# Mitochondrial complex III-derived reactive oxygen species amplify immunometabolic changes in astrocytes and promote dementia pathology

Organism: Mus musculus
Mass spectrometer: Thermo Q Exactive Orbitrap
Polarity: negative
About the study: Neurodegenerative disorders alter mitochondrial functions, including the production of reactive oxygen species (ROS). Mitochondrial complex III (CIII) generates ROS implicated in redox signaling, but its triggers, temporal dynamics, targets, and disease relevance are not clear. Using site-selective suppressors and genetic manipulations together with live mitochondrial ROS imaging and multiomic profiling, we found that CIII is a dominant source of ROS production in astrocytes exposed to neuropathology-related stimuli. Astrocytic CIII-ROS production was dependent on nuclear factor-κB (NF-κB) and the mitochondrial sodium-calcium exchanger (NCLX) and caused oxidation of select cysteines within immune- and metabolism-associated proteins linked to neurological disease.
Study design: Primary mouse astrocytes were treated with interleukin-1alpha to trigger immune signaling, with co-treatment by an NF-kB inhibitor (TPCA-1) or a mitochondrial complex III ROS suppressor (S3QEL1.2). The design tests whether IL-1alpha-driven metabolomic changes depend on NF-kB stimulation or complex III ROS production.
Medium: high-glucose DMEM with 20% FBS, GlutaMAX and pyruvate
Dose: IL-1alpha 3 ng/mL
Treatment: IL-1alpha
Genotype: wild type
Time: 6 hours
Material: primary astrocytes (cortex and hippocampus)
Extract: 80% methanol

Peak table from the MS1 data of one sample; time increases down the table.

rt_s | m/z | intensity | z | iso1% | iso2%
747 | 732.721 | 2.5e5 | - | - | -
747 | 374.913 | 1.5e5 | - | - | -
747 | 73.215 | 8.4e4 | - | - | -
748 | 513.822 | 3.4e5 | - | - | -
748 | 176.949 | 2.9e5 | - | - | -
748 | 181.072 | 1.8e5 | - | - | -
748 | 390.911 | 1.1e5 | - | - | -
748 | 167.997 | 9.3e4 | - | - | -
748 | 157.014 | 7.1e4 | - | - | -
748 | 127.003 | 5.4e4 | - | - | -
749 | 96.976 | 2.3e5 | - | - | -
749 | 292.789 | 1.5e5 | - | - | -
749 | 96.984 | 9.5e4 | - | - | -
751 | 397.889 | 2.4e5 | - | - | -
751 | 194.917 | 1.8e5 | - | - | -
751 | 192.014 | 1.2e5 | - | - | -
752 | 258.926 | 1.3e5 | - | - | -
752 | 126.056 | 6.0e4 | - | - | -
753 | 634.744 | 2.2e5 | - | - | -
753 | 175.946 | 1.6e5 | - | - | -
753 | 316.868 | 1.5e5 | - | - | -
753 | 273.001 | 1.5e5 | - | - | -
753 | 193.035 | 1.2e5 | - | - | -
753 | 158.922 | 1.0e5 | - | - | -
753 | 158.910 | 4.7e4 | - | - | -
754 | 99.020 | 2.2e5 | - | - | -
754 | 162.019 | 1.4e5 | - | - | -
754 | 169.062 | 4.9e4 | - | - | -
756 | 105.019 | 1.8e5 | - | - | -
756 | 139.017 | 1.4e5 | - | - | -
756 | 652.755 | 1.3e5 | - | - | -
756 | 154.014 | 9.9e4 | - | - | -
756 | 232.902 | 8.3e4 | - | - | -
756 | 554.778 | 5.8e4 | - | - | -
757 | 176.947 | 2.6e5 | - | - | -
757 | 207.051 | 1.4e5 | - | - | -
757 | 432.856 | 1.2e5 | - | - | -
757 | 428.855 | 1.1e5 | - | - | -
757 | 240.978 | 8.2e4 | - | - | -
757 | 237.988 | 7.5e4 | - | - | -
758 | 96.975 | 3.0e5 | - | - | -
758 | 416.841 | 1.4e5 | - | - | -
758 | 261.028 | 1.2e5 | - | - | -
758 | 94.030 | 9.7e4 | - | - | -
758 | 222.070 | 7.8e4 | - | - | -
758 | 116.983 | 7.8e4 | - | - | -
758 | 180.059 | 5.9e4 | - | - | -
759 | 194.877 | 2.3e5 | - | - | -
759 | 96.945 | 2.1e5 | - | - | -
759 | 145.050 | 2.0e5 | - | - | -
759 | 176.918 | 7.1e4 | - | - | -
759 | 335.879 | 7.0e4 | - | - | -
759 | 164.035 | 6.8e4 | - | - | -
759 | 220.970 | 6.5e4 | - | - | -
759 | 840.308 | 6.2e4 | - | - | -
759 | 904.728 | 3.2e4 | - | - | -
759 | 163.040 | 2.8e4 | - | - | -
760 | 496.862 | 2.9e5 | - | - | -
760 | 112.004 | 1.1e5 | - | - | -
760 | 192.023 | 1.0e5 | - | - | -
760 | 171.020 | 9.4e4 | - | - | -
760 | 314.880 | 7.2e4 | - | - | -
760 | 478.921 | 6.8e4 | - | - | -
760 | 141.056 | 3.2e4 | - | - | -
760 | 127.999 | 2.8e4 | - | - | -
762 | 534.804 | 2.1e5 | - | - | -
762 | 137.035 | 1.7e5 | - | - | -
762 | 436.827 | 1.4e5 | - | - | -
762 | 454.976 | 1.0e5 | - | - | -
762 | 281.124 | 6.2e4 | - | - | -
762 | 96.984 | 5.8e4 | - | - | -
762 | 490.880 | 5.1e4 | - | - | -
762 | 474.812 | 3.6e4 | - | - | -
763 | 560.139 | 2.1e5 | - | - | -
763 | 618.784 | 8.3e4 | - | - | -
763 | 127.051 | 8.2e4 | - | - | -
763 | 202.932 | 6.1e4 | - | - | -
763 | 394.846 | 5.2e4 | - | - | -
763 | 806.753 | 4.8e4 | - | - | -
764 | 98.025 | 2.4e5 | - | - | -
764 | 143.071 | 1.5e5 | - | - | -
764 | 155.046 | 1.2e5 | - | - | -
764 | 152.035 | 8.0e4 | - | - | -
764 | 330.879 | 7.8e4 | - | - | -
764 | 100.040 | 6.9e4 | - | - | -
764 | 187.097 | 5.4e4 | - | - | -
765 | 387.092 | 2.7e5 | - | - | -
765 | 136.991 | 7.7e4 | - | - | -
765 | 198.898 | 6.4e4 | - | - | -
765 | 182.046 | 4.5e4 | - | - | -
765 | 89.007 | 4.3e4 | - | - | -
765 | 298.855 | 4.3e4 | - | - | -
767 | 176.929 | 2.3e5 | - | - | -
767 | 279.566 | 1.7e5 | - | - | -
767 | 172.025 | 1.5e5 | - | - | -
767 | 195.017 | 1.0e5 | - | - | -
767 | 191.056 | 9.1e4 | - | - | -
767 | 96.009 | 8.0e4 | - | - | -
767 | 171.102 | 7.4e4 | - | - | -
767 | 154.026 | 6.5e4 | - | - | -
767 | 391.021 | 6.2e4 | - | - | -
767 | 339.036 | 6.1e4 | - | - | -
767 | 271.104 | 5.9e4 | - | - | -
767 | 171.139 | 5.6e4 | - | - | -
767 | 87.045 | 4.7e4 | - | - | -
767 | 159.965 | 4.5e4 | - | - | -
768 | 160.061 | 3.3e5 | - | - | -
768 | 178.884 | 2.9e5 | - | - | -
768 | 124.007 | 2.1e5 | - | - | -
768 | 215.033 | 1.8e5 | - | - | -
768 | 404.053 | 1.6e5 | - | - | -
768 | 171.006 | 1.5e5 | - | - | -
768 | 137.986 | 1.3e5 | - | - | -
768 | 154.928 | 1.3e5 | - | - | -
768 | 98.949 | 1.2e5 | - | - | -
768 | 174.041 | 1.2e5 | - | - | -
768 | 198.893 | 1.2e5 | - | - | -
768 | 210.028 | 1.1e5 | - | - | -
768 | 307.080 | 9.9e4 | - | - | -
768 | 102.056 | 9.4e4 | - | - | -
768 | 94.990 | 7.9e4 | - | - | -
768 | 162.041 | 6.8e4 | - | - | -
768 | 804.784 | 6.4e4 | - | - | -
768 | 135.971 | 5.9e4 | - | - | -
768 | 185.082 | 5.9e4 | - | - | -
768 | 154.975 | 5.8e4 | - | - | -
768 | 358.002 | 4.9e4 | - | - | -
768 | 902.761 | 2.9e4 | - | - | -
769 | 242.991 | 3.3e5 | - | - | -
769 | 194.900 | 2.2e5 | - | - | -
769 | 261.001 | 2.0e5 | - | - | -
769 | 207.015 | 1.1e5 | - | - | -
769 | 242.080 | 8.8e4 | - | - | -
769 | 632.780 | 8.4e4 | - | - | -
769 | 156.001 | 8.0e4 | - | - | -
769 | 90.028 | 6.6e4 | - | - | -
769 | 612.800 | 6.4e4 | - | - | -
769 | 203.056 | 6.0e4 | - | - | -
769 | 294.871 | 5.7e4 | - | - | -
769 | 198.959 | 5.5e4 | - | - | -
769 | 216.012 | 4.2e4 | - | - | -
769 | 128.018 | 4.2e4 | - | - | -
769 | 240.080 | 4.2e4 | - | - | -
769 | 129.092 | 4.1e4 | - | - | -
769 | 316.909 | 3.9e4 | - | - | -
769 | 155.071 | 3.7e4 | - | - | -
769 | 72.009 | 3.7e4 | - | - | -
769 | 181.025 | 3.2e4 | - | - | -
770 | 135.945 | 3.5e5 | - | - | -
770 | 193.953 | 2.3e5 | - | - | -
770 | 134.017 | 2.0e5 | - | - | -
770 | 95.976 | 1.5e5 | - | - | -
770 | 511.846 | 8.2e4 | - | - | -
770 | 138.031 | 7.8e4 | - | - | -
770 | 170.046 | 6.7e4 | - | - | -
770 | 129.030 | 6.0e4 | - | - | -
770 | 139.999 | 5.2e4 | - | - | -
770 | 166.018 | 4.7e4 | - | - | -
770 | 143.046 | 4.7e4 | - | - | -
770 | 82.041 | 3.7e4 | - | - | -
770 | 130.039 | 3.6e4 | - | - | -
770 | 166.015 | 3.6e4 | - | - | -
770 | 352.890 | 3.5e4 | - | - | -
770 | 139.040 | 3.2e4 | - | - | -
770 | 197.045 | 3.1e4 | - | - | -
770 | 336.876 | 2.9e4 | - | - | -
771 | 241.059 | 2.1e5 | - | - | -
771 | 608.837 | 1.4e5 | - | - | -
771 | 268.988 | 1.1e5 | - | - | -
771 | 136.040 | 9.7e4 | - | - | -
771 | 157.050 | 8.6e4 | - | - | -
771 | 706.811 | 7.6e4 | - | - | -
771 | 114.056 | 7.2e4 | - | - | -
771 | 262.093 | 6.9e4 | - | - | -
771 | 167.046 | 5.1e4 | - | - | -
771 | 826.761 | 5.1e4 | - | - | -
771 | 165.067 | 4.2e4 | - | - | -
771 | 114.028 | 4.0e4 | - | - | -
771 | 143.054 | 3.9e4 | - | - | -
771 | 185.057 | 3.8e4 | - | - | -
771 | 150.002 | 3.6e4 | - | - | -
771 | 106.041 | 3.4e4 | - | - | -
771 | 267.991 | 2.8e4 | - | - | -
773 | 137.940 | 1.4e5 | - | - | -
773 | 103.004 | 1.2e5 | - | - | -
773 | 210.007 | 1.0e5 | - | - | -
773 | 242.985 | 8.0e4 | - | - | -
773 | 197.012 | 4.2e4 | - | - | -
773 | 179.046 | 4.0e4 | - | - | -
773 | 121.039 | 3.7e4 | - | - | -
773 | 212.075 | 3.1e4 | - | - | -
773 | 178.044 | 2.9e4 | - | - | -
773 | 136.048 | 2.9e4 | - | - | -
774 | 109.041 | 1.3e5 | - | - | -
774 | 414.885 | 5.0e4 | - | - | -
774 | 180.030 | 4.6e4 | - | - | -
774 | 142.014 | 4.5e4 | - | - | -
774 | 163.015 | 3.6e4 | - | - | -
774 | 644.906 | 3.0e4 | - | - | -
774 | 136.015 | 2.8e4 | - | - | -
